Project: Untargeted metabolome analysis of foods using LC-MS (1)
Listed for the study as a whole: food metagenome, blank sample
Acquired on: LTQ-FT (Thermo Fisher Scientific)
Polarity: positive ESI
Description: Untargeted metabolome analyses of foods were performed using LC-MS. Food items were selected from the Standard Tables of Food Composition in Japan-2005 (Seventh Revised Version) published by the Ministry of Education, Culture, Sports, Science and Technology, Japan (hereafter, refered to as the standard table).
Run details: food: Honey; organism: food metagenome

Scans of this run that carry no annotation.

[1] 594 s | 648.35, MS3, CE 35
strong (>30%): 288.2294 306.2227 324.2662 468.2916 486.3182 630.2384
medium (5-30%): 258.1957 450.1603 612.2416
weak (<5%): 195.7652 204.0923 208.2240 239.9164 246.0114 264.1981 270.0748 290.4179 414.1652 527.2372 564.4072 594.6238

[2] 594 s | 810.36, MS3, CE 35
strong (>30%): 306.3212 468.2324 486.1536 630.2374 648.2437 792.3683
medium (5-30%): 228.0532 240.0925 270.1552 288.1198 582.3592 612.0978 738.7394 744.2362 774.3457
weak (<5%): 402.1018 450.2408 527.8527 611.1800 702.6423 720.3979 756.1971

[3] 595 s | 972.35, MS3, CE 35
strong (>30%): 468.2071 486.2434 648.2719 744.4366 774.3361 792.4032 810.3022 906.2282 954.3842
medium (5-30%): 288.2233 306.2493 450.1953 612.2984 630.3265 726.3907 828.3984 936.0826 956.8921
weak (<5%): 324.3772 390.5169 408.3878 515.9093 570.2422 582.2095

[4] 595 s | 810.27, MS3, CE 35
strong (>30%): 288.2336 306.1295 468.3042 486.2141 630.0692 648.3453 792.3442
medium (5-30%): 270.1401 324.7124 450.1276 564.1791 594.2907 612.3628 726.2562 744.3331 773.9456

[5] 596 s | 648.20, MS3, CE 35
strong (>30%): 288.1213 306.2419 324.2844 450.1821 468.2446 486.2428 612.3378 630.3366
medium (5-30%): 220.0830 228.0704 246.2399 258.0253 366.2679 551.9288 594.4375

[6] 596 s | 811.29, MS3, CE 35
strong (>30%): 306.3477 649.3931 745.1642
medium (5-30%): 288.2833 289.4063 387.1357 403.3349 449.4302 451.4301 452.3524 468.2293 469.1317 486.0502 486.8030 565.2142 594.8196 630.9413 631.6901 648.1895 774.9755 792.3237 793.4086
weak (<5%): 293.9827 307.3663 487.4354 595.5583

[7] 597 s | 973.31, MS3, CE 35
strong (>30%): 630.1024 648.6320 810.5896 811.4385
medium (5-30%): 290.2982 410.1571 469.6573 486.2808 487.3796 612.9410 649.3281 829.1827 907.5676 955.5995

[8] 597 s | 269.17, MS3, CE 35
strong (>30%): 212.1556 213.0795
medium (5-30%): 253.1806
weak (<5%): 183.9847 185.0830 210.2265 260.1970

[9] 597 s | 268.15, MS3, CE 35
strong (>30%): 212.1429
medium (5-30%): 252.2242

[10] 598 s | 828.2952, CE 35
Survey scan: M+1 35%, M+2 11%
strong (>30%): 486.2045 648.2054 810.2676
medium (5-30%): 288.0762 306.2553 324.1774 468.2671 630.3173 666.3322 792.3030
weak (<5%): 270.1280 342.3056 432.2626 450.2118 504.2871 564.3274 594.4182 612.3344 702.3848 738.6046 744.3237 747.1451 756.2947 773.9288 774.6722 780.7897 786.3816 801.0776

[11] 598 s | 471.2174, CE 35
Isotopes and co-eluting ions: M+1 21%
strong (>30%): 435.2218 453.2541
medium (5-30%): 225.0978 273.0779 309.2955 417.3152
weak (<5%): 147.0157 290.2385 291.3130 453.9560 455.1564 461.8896

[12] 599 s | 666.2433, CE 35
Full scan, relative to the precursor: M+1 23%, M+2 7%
strong (>30%): 324.1894 486.2021
medium (5-30%): 306.1407 468.2462 504.1928 648.2808
weak (<5%): 288.1328 342.2119 450.3363 582.4615 603.5095 612.4480 625.3629 630.2805 651.6185

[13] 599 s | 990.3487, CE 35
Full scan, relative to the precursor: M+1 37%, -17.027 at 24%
strong (>30%): 810.4319 972.2722
medium (5-30%): 306.1511 468.2257 486.2181 630.2853 648.2718 792.2778 809.8309 828.3381 936.3634 954.2535
weak (<5%): 288.1281 420.2073 450.2021 504.1863 594.5522 612.2869 666.4078 726.3452 744.3850 756.3690 774.2350 792.9550 906.3859 964.0961

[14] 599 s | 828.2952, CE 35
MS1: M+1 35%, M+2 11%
strong (>30%): 648.2416 649.2719 810.3084 811.2474
medium (5-30%): 288.2266 306.1982 324.2515 450.2762 468.2098 469.2289 486.2891 487.2174 612.5067 630.2689 631.2370 666.3466 667.2999 744.4327 792.1913 793.4058
weak (<5%): 289.1122 307.1458 504.2693 594.3537 613.4733 729.8703 745.4371 801.5804

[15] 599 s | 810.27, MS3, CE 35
strong (>30%): 288.1963 306.2330 468.2162 486.2337 630.3234 648.3477 792.4111
medium (5-30%): 432.4779 450.1819 569.6860 593.9990 612.2255 744.2935 774.0427 791.7582
weak (<5%): 228.2351 269.9366 270.5523 402.2613 420.1826 528.1859 564.3012 642.3208 665.9893 687.7102 695.1500 755.3702 759.6853

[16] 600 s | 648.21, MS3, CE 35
strong (>30%): 288.0992 306.2543 324.2793 468.2896 486.3096 630.4223
medium (5-30%): 242.0126 269.9651 420.2775 450.1058 612.1901
weak (<5%): 221.8386 224.0434 240.3682 390.2283 432.0735 563.9839 581.9826 594.0425 629.3320

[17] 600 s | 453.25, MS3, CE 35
strong (>30%): 225.1093 435.2745
medium (5-30%): 273.1614 417.1870
weak (<5%): 129.9520 147.0284 213.1158 238.1353 255.2343 290.6404 291.2917 308.4077 309.2740 369.3526 392.5021 399.1783 418.3280 436.2787

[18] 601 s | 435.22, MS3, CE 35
strong (>30%): 225.1481 417.2411
medium (5-30%): 255.1767 273.1953 357.3946 418.1557
weak (<5%): 128.0180 147.0152 164.0650 174.9381 176.1546 178.2086 179.2458 180.0167 193.2340 208.0006 256.2329 272.1817 274.3428 289.9040 291.0991 315.2872 351.1602 369.2575 373.5784 375.3591 391.3556 399.2705

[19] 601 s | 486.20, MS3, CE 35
strong (>30%): 288.2252 306.2255 324.2343 468.2560
medium (5-30%): 162.0400 204.1092 450.3350
weak (<5%): 173.8615 228.0928 270.2090 366.2144 408.3895

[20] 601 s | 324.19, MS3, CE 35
strong (>30%): 162.1202 306.1837
medium (5-30%): 204.0172 270.2201 288.2643
weak (<5%): 98.0398 144.9283 258.0764

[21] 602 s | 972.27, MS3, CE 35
strong (>30%): 306.2144 432.3169 468.3011 486.0850 630.2437 648.2465 792.3257 810.3886 936.4227 954.4211
medium (5-30%): 288.2346 311.8434 402.1852 449.7372 450.3771 660.8641 756.7082 775.3464
weak (<5%): 413.9680 510.4388 582.4849 612.2999

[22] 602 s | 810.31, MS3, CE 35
strong (>30%): 306.1729 468.1631 485.9789 630.3210 648.3067 744.1586 792.3694
medium (5-30%): 240.3794 288.2830 612.3585 666.3073 774.2789
weak (<5%): 270.3337 402.2490 450.2059 486.6006 546.2738 594.4340

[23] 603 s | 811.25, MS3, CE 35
strong (>30%): 468.3810 487.2142 630.5063 648.4315 649.3902 793.2048
medium (5-30%): 288.2750 289.2293 306.1245 307.3940 469.2200 486.2970 551.5276 582.2613 595.4282 612.9635 631.3934 745.3925 774.6260 778.1014 783.6860
weak (<5%): 259.0753 270.4123 271.2712 612.2833 691.7055 708.2941 744.3947

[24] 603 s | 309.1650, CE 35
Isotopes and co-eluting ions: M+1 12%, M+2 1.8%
strong (>30%): 273.1449 291.1675
medium (5-30%): 225.1080
weak (<5%): 147.1286

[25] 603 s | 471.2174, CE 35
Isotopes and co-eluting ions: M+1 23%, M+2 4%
strong (>30%): 435.3165 453.2446
medium (5-30%): 225.1413 273.1357 309.2399 417.3136
weak (<5%): 147.1148 255.1933 256.1479 291.2681 308.3461 369.1700 391.2856 436.3479

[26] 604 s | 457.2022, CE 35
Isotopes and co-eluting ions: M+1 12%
strong (>30%): 421.2047 439.2332
medium (5-30%): 259.1621 295.1813 403.3835 448.0276
weak (<5%): 211.1063 241.1964 260.2310 277.2292 324.2521 326.3180 337.1581 349.0103 355.2162 367.1146 373.2813 376.1559 385.2400 402.7321 404.2953 415.3358 422.3469 430.3075

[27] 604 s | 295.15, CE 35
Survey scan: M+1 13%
strong (>30%): 259.1071 277.1015
weak (<5%): 133.0911 162.0529 211.1364 241.1718 260.1159 277.8656 286.0104 286.7574

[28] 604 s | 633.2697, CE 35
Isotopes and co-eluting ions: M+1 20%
strong (>30%): 597.2514 615.3072
medium (5-30%): 453.2032 471.3383 549.3993 579.2618
weak (<5%): 225.2029 255.2153 273.2186 290.0867 291.2275 309.3159 369.2231 387.2519 399.3089 408.2924 417.2776 435.3765 452.1929 499.3959 513.2982 531.2291 535.3951 543.3564 553.4021 561.3498

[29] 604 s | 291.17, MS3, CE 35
strong (>30%): 225.1755 273.1149
medium (5-30%): 147.0892 255.1807
weak (<5%): 127.9530 130.0124 208.2665 210.0534 256.1258 274.3087

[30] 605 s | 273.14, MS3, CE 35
strong (>30%): 225.2070
medium (5-30%): 128.0432 255.1401
weak (<5%): 84.0865 110.0637 163.9637 176.1951 179.1051 192.0609 194.1748 209.2110 210.0286 227.2593 237.1244 256.2185

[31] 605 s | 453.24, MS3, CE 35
strong (>30%): 225.1501 435.2447
medium (5-30%): 273.1199 291.1690 369.1951 417.2001 436.1863
weak (<5%): 147.0394 174.9452 208.1189 212.2187 255.1143 272.1488 274.0335 309.2542 357.3294 375.1333 387.3624 391.2896 399.3229 418.3523

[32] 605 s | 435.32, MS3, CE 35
strong (>30%): 225.1826 417.3191
medium (5-30%): 255.0933 256.2364 273.2239 369.2080 374.3127 387.2541 391.4122 399.1264 418.2206
weak (<5%): 128.0409 194.0473 212.3003 228.2024 246.3336 272.1233 274.1305 290.0314 291.2534 307.1443 337.1734 351.4011 356.4388 357.4017 373.3271 381.3024 400.3289

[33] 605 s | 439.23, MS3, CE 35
strong (>30%): 421.1991
medium (5-30%): 211.1479 241.1636 259.0677 403.2382 422.2454
weak (<5%): 132.9214 164.2474 193.0783 198.0166 199.2138 223.1464 232.1021 242.1344 260.1365 276.2544 277.1194 301.1693 331.6525 355.2083 367.3069 373.2857 377.3075 385.0992 404.3915 406.5575 430.4289

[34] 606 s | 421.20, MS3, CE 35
strong (>30%): 211.0595 223.1578 241.0905 259.1717 301.2533 403.2388
medium (5-30%): 178.0737 224.1778 308.2137 337.1483 360.3118 367.2280 373.1854 375.2441 377.3144 385.2049 404.2099
weak (<5%): 198.2065 232.1513 260.2924 265.2245 276.3716 283.4297 290.1932 293.1246 306.2094 341.3061 359.2988

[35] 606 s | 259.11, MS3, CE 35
strong (>30%): 211.0748 213.0646 223.0640 241.0933
medium (5-30%): 114.9788 178.1242 242.2313
weak (<5%): 110.0240 114.1264 115.9771 126.8946 127.9778 129.0555 144.0014 145.9265 165.1642 167.9881 193.0881 195.0182 198.2196 224.1316

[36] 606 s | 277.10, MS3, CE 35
strong (>30%): 259.1041
medium (5-30%): 211.1611 241.1361
weak (<5%): 115.9782 132.9905 146.0032 164.1243 193.1480 242.0630 260.2164

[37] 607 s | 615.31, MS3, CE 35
strong (>30%): 597.2688
medium (5-30%): 225.3252 369.0988 417.3687 435.1873 453.2443 471.3657 531.2930 543.2227 549.4297 553.2969 561.3250 579.2320
weak (<5%): 228.2337 256.2415 272.1350 380.7410 387.2880 392.5087 399.3369 408.4059 434.2463 436.3280 499.3761 505.3727 517.3124 535.3528 598.2963

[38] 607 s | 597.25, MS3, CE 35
strong (>30%): 553.1935 561.3618 579.2780
medium (5-30%): 225.1813 255.0877 319.2729 351.3546 369.0947 374.4324 399.2242 417.2866 434.4394 435.2596 436.5959 452.1891 469.3248 513.1881 517.2836 531.2825 535.3738 543.2919 549.1791
weak (<5%): 272.2394 273.2764 418.2364 487.4980 525.3901 564.4151

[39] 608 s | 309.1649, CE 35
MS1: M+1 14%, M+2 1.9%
strong (>30%): 273.1323 291.1461
medium (5-30%): 225.2477
weak (<5%): 147.0981 255.2134

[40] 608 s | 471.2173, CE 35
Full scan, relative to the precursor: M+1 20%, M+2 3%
strong (>30%): 435.2570 453.1864
medium (5-30%): 225.1402 273.1972 309.1216 417.2588
weak (<5%): 147.0408 246.1960 256.1859 289.7562 291.2685 351.2047 369.2652 387.3320 391.3078 399.1699 436.2373

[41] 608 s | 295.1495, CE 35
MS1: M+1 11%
strong (>30%): 259.1143 277.1337
medium (5-30%): 211.0659 241.1362
weak (<5%): 116.0064 133.1123 162.0051 193.1039 260.1436 278.0110 285.9861

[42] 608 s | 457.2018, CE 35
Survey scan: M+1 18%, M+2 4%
strong (>30%): 421.1996 439.2398
medium (5-30%): 259.1487 260.2406 295.1931 337.2595 355.2390 385.2174 403.2559
weak (<5%): 193.1095 198.1183 211.0829 223.0727 232.0979 241.0602 242.0351 276.1630 277.1389 278.1247 324.0988 326.2329 367.3971 373.3094 377.2764 422.3211 448.1317

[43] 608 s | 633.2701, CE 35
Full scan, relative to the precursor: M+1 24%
strong (>30%): 597.2713 615.2946
medium (5-30%): 453.3362 471.2401 531.2549 549.2925 561.3730 579.3552
weak (<5%): 225.2046 273.2443 291.1188 309.2670 369.2073 374.2649 387.2737 399.2104 408.3271 417.2072 435.3317 436.4600 452.2185 513.2987 517.2043 535.3875 553.3284 578.7354

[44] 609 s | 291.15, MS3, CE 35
strong (>30%): 225.2083 273.1032
medium (5-30%): 128.0531 130.0733 147.0349 255.2144
weak (<5%): 83.9590 146.0489 210.1211 212.1962 213.1353 256.1585 274.3038

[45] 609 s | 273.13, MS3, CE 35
strong (>30%): 225.1496
medium (5-30%): 128.0435 192.0338 237.1492 255.1496 256.2118
weak (<5%): 129.2117 145.4178 146.1265 164.1366 192.8739 195.0510 207.6128 208.3041 209.2488 210.2027 211.4018 227.2858 228.2972

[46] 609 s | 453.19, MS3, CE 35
strong (>30%): 417.2336 435.2618
medium (5-30%): 225.1360 273.2170 274.2474 291.2699 369.2402 387.2591 436.3302
weak (<5%): 130.0071 147.1485 164.0463 194.1362 255.2793 272.0836 290.4722 308.2744 309.1619 337.2477 373.2677 374.2920 391.3759 399.3681 418.2696

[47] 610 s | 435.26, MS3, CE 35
strong (>30%): 369.2961 417.2635
medium (5-30%): 212.1183 225.0714 228.0894 273.0760 274.1082 290.2194 291.1268 351.1854 373.1803 381.1350 387.2877 391.1695 399.1804 418.2103
weak (<5%): 128.0504 146.2162 181.0202 194.1237 236.8729 237.9650 255.1443 256.2595 307.2315 319.1328 325.3474 374.2633

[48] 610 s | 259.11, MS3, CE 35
strong (>30%): 211.1429 213.1256 223.1752 241.1549
medium (5-30%): 115.0377 178.1680 195.1329 242.1938
weak (<5%): 113.9803 115.9972 123.0525 128.3216 129.0810 144.0132 146.0864 165.1622 167.9563 181.0680 198.1196 205.0604 206.2216 214.2163 221.7790 229.0628

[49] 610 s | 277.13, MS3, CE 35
strong (>30%): 259.1235
medium (5-30%): 211.0324 241.0414 260.0510
weak (<5%): 132.9809 146.1281 164.1035 193.1190 242.1978

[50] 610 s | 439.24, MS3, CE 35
strong (>30%): 421.2426
medium (5-30%): 210.9818 232.1101 241.0678 259.1329 260.2040 276.1839 277.1774 377.2901 385.1633 403.2636 422.2824
weak (<5%): 193.3144 198.1125 216.2301 223.0990 242.0442 258.2390 295.2202 308.0941 326.0021 337.2209 355.2672 359.2610 367.1641 395.4681 404.3202

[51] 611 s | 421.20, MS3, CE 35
strong (>30%): 259.1438 337.2191 385.2268 403.2054
medium (5-30%): 198.2068 211.1756 223.2050 232.1137 241.1326 276.2070 283.1886 290.0920 301.1765 308.2814 341.3251 349.2915 359.0774 360.3029 367.3029 373.3310 377.1901 404.3374
weak (<5%): 128.2313 178.1456 218.2173 254.9179 278.1359 355.0840
